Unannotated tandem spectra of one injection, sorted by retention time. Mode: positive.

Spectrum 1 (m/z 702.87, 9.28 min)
121.10;12.77 123.12;14.14 154.12;18.20 158.97;11.68 184.07;39.40
223.09;10.87 226.95;100.00 240.44;10.60 269.14;12.50 276.94;11.14
294.95;27.44 296.96;11.14 300.88;13.85 300.97;10.60 308.31;17.93
317.23;10.33 339.29;11.41 362.93;10.33 363.24;10.05 363.93;22.83
365.20;11.68 420.85;9.78 430.92;16.03 438.51;11.96 439.52;14.14
447.38;10.60 483.24;9.51 483.88;12.77 490.91;14.14 500.83;12.23
501.81;11.14 509.32;17.40 538.74;10.05 550.79;10.05 555.32;11.96
564.83;9.51

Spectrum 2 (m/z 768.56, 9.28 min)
120.96;25.49 146.98;59.62 158.97;27.39 164.01;20.19 165.01;26.44
184.07;100.00 200.95;19.23 223.09;21.63 226.95;92.77 242.94;35.57
294.96;25.95 299.20;21.63 361.00;31.74 362.93;37.99 363.93;18.27
368.90;20.68 430.92;85.60 432.94;22.60 459.36;19.71 462.29;28.37
498.89;43.26 576.83;19.71 586.80;35.57 605.54;29.32 613.93;20.19
627.54;37.99 638.81;26.44 710.52;19.71 723.50;19.71 723.54;19.23
726.57;31.25 756.56;21.15 764.52;22.60 765.64;27.88 766.84;20.68
768.56;65.87

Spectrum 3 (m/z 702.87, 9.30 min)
90.98;10.96 135.00;10.96 158.97;15.21 184.07;11.19 226.95;100.00
227.44;7.39 229.38;7.60 242.93;8.72 249.16;11.86 262.90;10.74
294.94;19.91 295.94;7.83 307.14;10.74 311.10;9.17 362.93;36.91
363.97;10.52 366.16;12.98 366.91;8.95 390.86;7.83 418.10;7.16
430.97;9.62 434.90;10.06 436.84;9.39 437.33;11.41 441.23;11.86
498.83;7.16 504.86;10.06 516.49;7.39 526.82;9.39 548.82;12.30
550.81;12.08 588.82;9.39 616.79;7.83 634.42;9.62 660.62;7.39
701.34;11.86

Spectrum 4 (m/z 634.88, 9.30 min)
103.21;11.66 123.04;8.22 150.13;8.61 158.58;6.88 158.96;21.98
159.98;8.98 210.03;10.71 226.95;100.00 227.95;16.25 228.96;11.09
238.12;5.93 240.92;9.75 265.97;7.65 298.03;12.05 298.89;6.88
300.91;9.56 311.93;9.94 339.18;10.13 360.85;10.33 362.93;15.87
378.90;9.75 382.88;7.84 390.87;12.81 416.88;6.88 432.93;8.98
451.89;8.03 479.34;7.07 480.84;11.28 503.81;10.52 526.84;7.46
544.81;8.22 567.23;6.31 567.35;8.98 582.24;7.65 598.92;8.22
631.41;6.12

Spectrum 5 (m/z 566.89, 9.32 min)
158.96;52.39 225.95;9.28 226.95;100.00 227.26;4.95 227.85;6.60
227.96;9.48 227.98;5.57 228.95;7.01 229.47;6.39 230.26;5.77
235.15;9.90 237.31;5.15 257.16;11.34 267.26;6.60 272.92;9.28
292.91;13.20 294.94;8.66 299.92;7.21 302.85;11.76 317.21;5.36
327.14;7.42 365.15;6.19 374.85;8.25 375.21;9.90 390.86;8.66
403.33;11.55 428.82;7.42 429.29;12.37 430.85;9.48 456.87;7.21
481.22;9.90 496.83;6.81 503.42;5.98 507.24;12.16 563.53;10.52
565.35;5.15

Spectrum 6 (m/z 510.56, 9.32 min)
137.05;25.10 142.94;22.51 158.99;25.46 212.24;22.51 226.96;22.51
228.06;15.87 237.07;15.87 240.92;9.22 241.01;15.87 254.29;19.19
255.29;18.82 258.89;13.28 308.91;13.65 351.20;14.76 400.87;7.75
401.09;7.75 405.84;4.80 460.32;2.21 461.40;10.70 487.33;21.77
492.56;24.72 493.54;13.28 494.55;20.30 505.54;7.75 507.53;19.19
508.34;12.55 510.34;18.82 510.56;100.00 510.63;4.43 510.66;15.50
510.85;23.99

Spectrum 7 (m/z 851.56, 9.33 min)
125.00;26.00 137.06;26.00 158.97;26.90 164.91;18.84 184.07;82.96
206.07;19.73 226.95;44.85 294.95;31.84 300.90;20.63 341.16;27.34
379.92;18.84 398.87;20.18 446.92;17.93 490.89;34.52 492.74;21.08
495.37;18.38 534.85;23.32 602.84;18.84 607.81;18.84 625.82;23.32
723.50;30.05 724.54;18.38 725.51;24.66 738.79;18.38 750.56;22.42
754.20;18.38 755.72;21.97 782.57;100.00 783.57;97.75 784.59;41.70
785.57;18.84 785.85;21.08 792.58;29.15 848.66;21.97 849.52;25.56
851.59;20.18

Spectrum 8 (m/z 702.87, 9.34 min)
115.08;14.59 158.96;23.10 161.12;18.24 184.07;27.95 226.95;100.00
280.27;13.07 294.94;12.46 300.90;13.38 301.21;16.11 313.27;6.99
327.14;15.81 362.93;15.50 370.89;12.46 398.88;13.67 412.84;4.56
430.92;13.67 436.86;3.65 458.83;8.21 464.90;17.02 523.82;8.81
524.85;6.99 535.37;14.59 550.82;8.21 563.55;15.20 565.87;11.25
572.47;16.11 611.05;21.28 635.42;13.67 639.77;9.42 659.30;7.29
677.45;18.85 680.81;12.77 699.39;6.69 702.47;12.16 702.55;9.73

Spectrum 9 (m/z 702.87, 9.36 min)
68.48;12.99 184.08;12.76 200.96;13.21 203.40;9.56 226.95;100.00
227.95;11.39 247.20;7.29 264.27;25.51 265.96;15.26 271.97;11.61
292.23;7.97 302.89;10.93 306.06;8.89 319.08;9.80 339.31;13.44
360.33;12.07 362.93;35.99 365.04;14.12 413.29;10.25 430.87;11.16
430.92;11.61 432.91;9.34 464.52;9.34 471.83;12.30 473.40;10.71
477.50;10.93 502.88;6.38 548.82;7.97 563.53;11.16 569.79;13.21
603.54;11.61 609.77;13.44 633.56;7.52 678.79;7.29 699.55;12.52
700.56;11.85

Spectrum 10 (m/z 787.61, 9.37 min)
146.98;6.63 159.97;3.64 167.98;4.20 179.10;4.28 184.08;100.00
185.08;8.65 186.07;3.88 226.95;7.84 242.93;3.64 244.99;5.26
265.26;4.45 310.92;4.12 337.26;3.64 341.32;4.28 376.90;4.04
378.92;5.42 398.87;4.36 400.87;4.20 438.52;3.48 466.89;4.77
490.87;3.88 558.82;3.88 577.52;4.77 601.51;5.33 632.77;3.48
652.71;4.28 654.78;3.88 720.53;4.53 722.55;4.20 724.49;4.12
725.51;10.99 758.86;3.64 760.61;4.77 783.56;6.30 784.58;16.25
787.60;4.04

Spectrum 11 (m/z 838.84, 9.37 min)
98.98;23.25 123.04;29.76 146.98;27.44 158.97;25.12 184.07;38.60
185.08;22.79 208.01;23.72 216.94;19.07 226.95;70.21 228.96;20.94
233.11;24.18 303.14;22.79 362.93;62.79 363.94;21.40 364.94;25.59
365.91;16.75 366.91;29.76 383.18;23.72 389.29;20.00 411.88;22.33
430.92;100.00 469.93;18.14 478.83;18.60 498.91;41.87 524.86;19.07
534.86;19.07 566.89;41.87 652.58;17.21 653.55;20.47 698.76;18.14
742.71;26.51 835.66;19.07 836.66;31.15 838.49;18.60 838.58;18.14
838.67;18.14

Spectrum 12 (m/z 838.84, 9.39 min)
158.96;19.29 184.07;100.00 226.95;58.30 242.93;17.49 281.91;19.73
294.94;39.92 362.93;18.84 363.93;19.29 379.84;24.22 430.92;43.04
431.92;26.46 437.20;25.12 463.21;19.29 498.91;43.04 521.43;19.73
562.92;21.08 566.89;19.29 567.89;24.66 611.13;23.77 638.85;26.00
641.76;18.84 655.60;22.88 687.44;18.84 715.22;29.15 723.22;22.88
724.47;20.18 730.73;17.93 734.25;24.66 756.82;23.32 762.85;21.97
776.61;33.18 782.58;21.52 808.57;21.52 835.68;17.93 836.70;26.90
838.46;38.11

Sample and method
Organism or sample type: Homo sapiens
Instrument: maXis
Preparation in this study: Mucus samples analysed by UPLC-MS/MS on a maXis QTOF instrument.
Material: sinus mucus
Study: CF sinusitis samples
Keywords: cystic fibrosis, sinusitis, sputum
